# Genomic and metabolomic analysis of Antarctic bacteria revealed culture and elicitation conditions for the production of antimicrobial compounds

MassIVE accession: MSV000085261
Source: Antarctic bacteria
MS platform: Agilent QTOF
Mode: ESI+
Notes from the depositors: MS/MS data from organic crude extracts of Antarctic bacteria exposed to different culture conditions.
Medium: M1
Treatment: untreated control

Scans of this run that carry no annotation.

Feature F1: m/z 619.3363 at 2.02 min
140.0668 2
204.0969 2
251.1525 2
274.1017 6
368.2153 2
528.2924 2
575.3511 2
577.3483 4
601.3135 2
619.3351 100

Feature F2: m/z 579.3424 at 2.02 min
93.0691 5
135.0441 6
182.1161 7
184.1325 5
251.1355 5
354.2397 7
356.2211 7
382.2320 10
432.2520 9
579.3411 100

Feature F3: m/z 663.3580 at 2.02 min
86.0961 10
217.1551 2
277.0721 2
300.2554 2
303.2023 2
326.1197 4
406.3705 1
501.2984 6
501.3340 1
663.3520 100

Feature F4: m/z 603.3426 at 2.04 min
204.1025 17
288.1585 40
330.1656 12
331.1673 6
380.2214 100
381.2211 20
422.2321 7
511.2778 10
512.2737 8
603.3364 20

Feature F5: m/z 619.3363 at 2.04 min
194.2110 1
274.1018 4
276.1427 2
368.2247 2
396.1776 2
499.2938 2
527.2650 1
529.3601 2
601.3130 1
619.3275 100

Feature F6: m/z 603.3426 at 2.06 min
204.0954 18
223.1409 8
288.1529 33
289.1552 10
378.2323 10
380.2168 100
381.2234 25
382.2303 10
585.3188 8
603.3399 10

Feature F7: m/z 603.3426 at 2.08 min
378.2364 1
380.2124 2
381.2201 1
445.2899 1
511.2724 1
512.7299 1
572.4053 1
603.3414 100

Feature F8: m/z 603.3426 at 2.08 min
286.1717 1
288.1479 2
379.2426 1
379.2581 1
380.2162 5
511.2742 5
512.2763 2
585.3234 3
586.3132 1
603.3401 100

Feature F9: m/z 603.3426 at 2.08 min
111.0268 11
172.0687 21
204.0956 39
205.0947 14
288.1554 32
289.1541 16
380.2169 100
381.2172 58
382.2248 39
511.2685 18

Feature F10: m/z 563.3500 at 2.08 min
70.0633 88
79.0523 41
122.0572 53
131.0824 60
143.0824 41
145.0982 100
182.1124 76
223.1436 44
234.1091 65
251.1354 47

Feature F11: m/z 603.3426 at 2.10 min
288.1577 1
380.2263 1
422.2271 1
511.2806 2
512.2791 1
589.7271 1
603.3431 100

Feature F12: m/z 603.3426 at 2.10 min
378.2379 3
380.2184 9
381.2248 2
382.2298 2
439.2645 2
511.2772 8
512.2823 4
585.3228 2
600.2852 1
603.3432 100

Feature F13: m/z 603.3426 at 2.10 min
150.0850 9
204.0965 9
233.1397 9
288.1598 12
290.1623 13
310.1738 8
380.2174 100
381.2179 12
382.2365 17
512.2709 14

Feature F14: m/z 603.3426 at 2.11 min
160.0397 2
230.0763 1
380.2122 1
381.2794 2
511.2757 14
512.2782 1
513.2786 1
579.7125 2
599.7806 1
603.3417 100

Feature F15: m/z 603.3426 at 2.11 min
204.0947 7
380.2229 7
382.1863 4
382.2381 9
423.2263 5
511.2787 26
512.2841 12
513.2795 6
587.3318 4
603.3397 100

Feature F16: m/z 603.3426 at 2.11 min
204.0990 39
288.1568 34
290.1659 24
298.1721 22
380.2191 100
381.2148 23
382.2336 98
423.2313 16
511.2724 17
603.3342 27

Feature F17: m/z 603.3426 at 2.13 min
380.2315 2
432.2392 2
454.2364 1
467.1664 1
468.2876 1
511.2741 17
512.9741 3
513.2638 1
603.3387 100

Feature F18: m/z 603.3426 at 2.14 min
242.2805 4
378.2357 6
380.2157 8
382.2285 9
493.2731 8
511.2741 33
512.2804 20
513.2757 6
585.3112 4
603.3382 100

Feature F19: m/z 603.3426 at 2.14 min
204.0975 30
288.1533 43
292.0540 17
380.2145 100
381.2179 16
382.2370 18
383.2275 21
511.2822 16
512.2695 18
587.3303 17

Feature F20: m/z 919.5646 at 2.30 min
50.0597 1
278.0619 1
877.8245 1
913.7013 1
919.5613 100

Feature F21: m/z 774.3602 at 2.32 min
266.0844 2
502.2795 1
642.7349 1
738.4318 2
774.3591 100

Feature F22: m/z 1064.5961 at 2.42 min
1000.5840 1
1064.5983 100

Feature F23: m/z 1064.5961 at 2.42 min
460.2729 1
502.2890 1
693.5660 1
760.4605 1
915.5324 1
961.6500 1
1000.5911 5
1000.6207 2
1002.5799 1
1064.5973 100

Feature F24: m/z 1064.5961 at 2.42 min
506.9622 3
901.5253 1
914.5469 2
915.5582 1
928.6265 1
1000.5957 46
1001.6002 16
1002.5961 4
1002.6342 4
1064.5947 100

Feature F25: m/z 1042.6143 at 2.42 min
96.0872 1
180.0958 1
229.1126 1
277.0779 2
296.2109 1
452.3177 1
485.2691 1
542.3015 1
705.3739 3
1042.6104 100

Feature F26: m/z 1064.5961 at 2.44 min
698.4405 1
915.5499 1
1000.5878 3
1059.5411 1
1064.5923 100

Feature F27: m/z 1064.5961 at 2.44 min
310.0322 1
673.3992 2
901.5114 1
931.5247 1
1000.5875 4
1000.6163 3
1002.5852 1
1047.1545 1
1058.5062 1
1064.5957 100

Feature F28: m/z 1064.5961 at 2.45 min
134.0177 4
467.2495 3
770.4263 2
901.5364 4
914.5492 3
986.5824 4
1000.5911 38
1001.5885 33
1002.5933 11
1064.5924 100

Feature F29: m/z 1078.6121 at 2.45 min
138.9455 1
574.2653 1
817.5967 1
847.4194 1
926.6535 1
944.5082 1
990.5704 1
1014.6074 3
1015.5839 1
1078.6083 100

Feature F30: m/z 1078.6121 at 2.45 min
659.3976 1
672.0435 1
771.4265 1
887.5428 1
944.5232 1
1014.6040 7
1015.6290 3
1017.2581 1
1073.0127 1
1078.6106 100

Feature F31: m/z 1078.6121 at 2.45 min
262.1842 2
628.2930 2
677.3776 3
858.5403 4
944.5191 2
1014.6113 46
1015.6078 24
1016.6055 11
1017.5942 4
1078.6069 100

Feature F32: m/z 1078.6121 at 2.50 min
928.5967 1
1014.6068 2
1072.8419 1
1073.7479 1
1078.6124 100

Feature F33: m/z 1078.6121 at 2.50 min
588.2352 1
972.5452 1
1014.6105 3
1015.5968 2
1015.6380 2
1078.6130 100

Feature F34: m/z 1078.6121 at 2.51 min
190.0801 2
361.2302 1
663.3597 2
678.3705 2
902.4695 1
928.5706 2
1014.6128 51
1015.6162 23
1016.6055 6
1078.6144 100

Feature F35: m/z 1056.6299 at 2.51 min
86.0947 1
592.3072 1
705.3721 2
705.4252 1
719.3898 1
992.6210 1
1028.6278 1
1038.6212 1
1040.6279 1
1056.6288 100

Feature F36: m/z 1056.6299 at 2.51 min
411.2179 2
485.2689 3
687.3740 2
705.3823 5
719.4011 2
720.3980 2
794.9410 2
1019.6528 4
1038.6165 4
1056.6316 100

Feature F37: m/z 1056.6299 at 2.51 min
86.0997 29
180.1012 30
201.1179 30
475.2207 88
705.3854 91
706.3850 55
719.4037 50
720.3993 32
1039.6155 32
1056.6229 100

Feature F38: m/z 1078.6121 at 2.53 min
556.2950 2
899.5733 1
940.7171 1
956.6077 1
960.5374 1
1014.6024 2
1017.9083 1
1069.8984 1
1078.6121 100

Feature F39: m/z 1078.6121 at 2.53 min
290.1838 1
676.4247 2
737.4938 1
774.5138 1
1014.5999 2
1016.1223 1
1030.7590 2
1071.9427 1
1074.1553 1
1078.6094 100

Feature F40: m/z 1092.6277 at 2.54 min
669.4186 1
1028.6177 1
1029.6228 1
1089.9604 1
1092.6228 100

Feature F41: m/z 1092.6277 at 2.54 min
942.5652 1
1028.6185 3
1029.6321 1
1092.6206 100

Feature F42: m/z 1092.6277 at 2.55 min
515.3484 1
592.2944 1
614.4265 1
784.4547 1
1027.0269 1
1028.6222 44
1029.6261 21
1030.6259 4
1031.6266 1
1092.6213 100

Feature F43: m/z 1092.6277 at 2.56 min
1028.6213 2
1092.6306 100

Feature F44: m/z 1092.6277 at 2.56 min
154.0826 1
608.4061 1
677.3844 1
784.4689 1
942.5976 2
1028.6278 35
1029.6272 20
1030.6230 2
1074.6085 1
1092.6278 100

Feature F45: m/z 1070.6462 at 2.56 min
360.1887 1
499.2771 1
526.3757 1
630.3831 1
719.3937 2
729.4514 1
824.5379 1
908.5776 1
1054.6188 1
1070.6449 100

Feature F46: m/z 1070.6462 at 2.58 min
401.0088 1
475.2366 1
707.3927 1
719.4134 2
729.4606 1
833.1393 2
844.4883 1
860.4754 1
1052.6272 1
1070.6464 100

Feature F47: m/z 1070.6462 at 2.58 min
84.0435 2
243.1172 2
259.0689 2
491.2059 2
499.2819 2
517.2949 1
719.4072 3
1052.6237 3
1053.6320 2
1070.6448 100

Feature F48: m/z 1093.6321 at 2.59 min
486.0148 1
785.4240 1
1029.6340 2
1093.6345 100

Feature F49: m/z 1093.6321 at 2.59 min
619.3253 1
650.9653 1
677.3714 1
1029.6177 4
1030.5363 1
1030.6187 1
1093.6317 100

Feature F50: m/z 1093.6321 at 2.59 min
290.1863 2
590.3999 1
677.3567 1
959.5422 2
1004.5873 1
1028.6183 4
1029.6294 35
1030.6348 7
1031.6362 2
1093.6337 100

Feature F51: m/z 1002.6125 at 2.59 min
1001.5278 1
1002.6091 100
1002.7430 1
1002.8549 1

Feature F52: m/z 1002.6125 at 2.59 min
209.0523 1
334.2027 1
387.2730 1
397.2717 1
478.1723 1
661.4371 2
755.0441 1
817.6993 1
959.3055 1
1002.6107 100

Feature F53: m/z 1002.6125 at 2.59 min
164.0647 2
324.1455 2
337.2159 3
391.2642 2
484.7331 4
566.3349 2
569.4001 2
635.3779 3
889.5297 3
1002.6115 100

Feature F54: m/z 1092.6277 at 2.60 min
712.4705 1
800.9553 1
1028.5959 3
1085.9606 1
1092.6206 100

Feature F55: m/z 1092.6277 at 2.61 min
358.9485 2
462.1200 2
467.2518 4
551.6125 1
942.6091 2
1028.6116 9
1092.6273 100

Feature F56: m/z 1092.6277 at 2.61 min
540.5938 10
546.2969 5
594.3503 3
1028.6207 46
1028.7253 8
1029.6263 24
1030.6029 7
1030.6305 5
1087.9778 4
1092.6217 100

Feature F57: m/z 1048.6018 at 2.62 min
277.7821 1
732.4216 1
935.4933 1
1048.5980 100

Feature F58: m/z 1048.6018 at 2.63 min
509.3316 1
612.2977 1
693.4899 1
1034.6592 1
1048.6013 100

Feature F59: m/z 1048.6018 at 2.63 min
409.2104 1
409.2338 1
423.2523 1
459.2862 1
481.2251 1
726.3917 1
732.4222 1
807.5457 1
824.4466 1
1048.6001 100

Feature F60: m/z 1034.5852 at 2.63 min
86.0922 1
369.8507 1
395.8296 1
423.6785 1
661.3741 1
675.4172 1
778.7900 2
962.5836 1
1028.0394 1
1034.5831 100
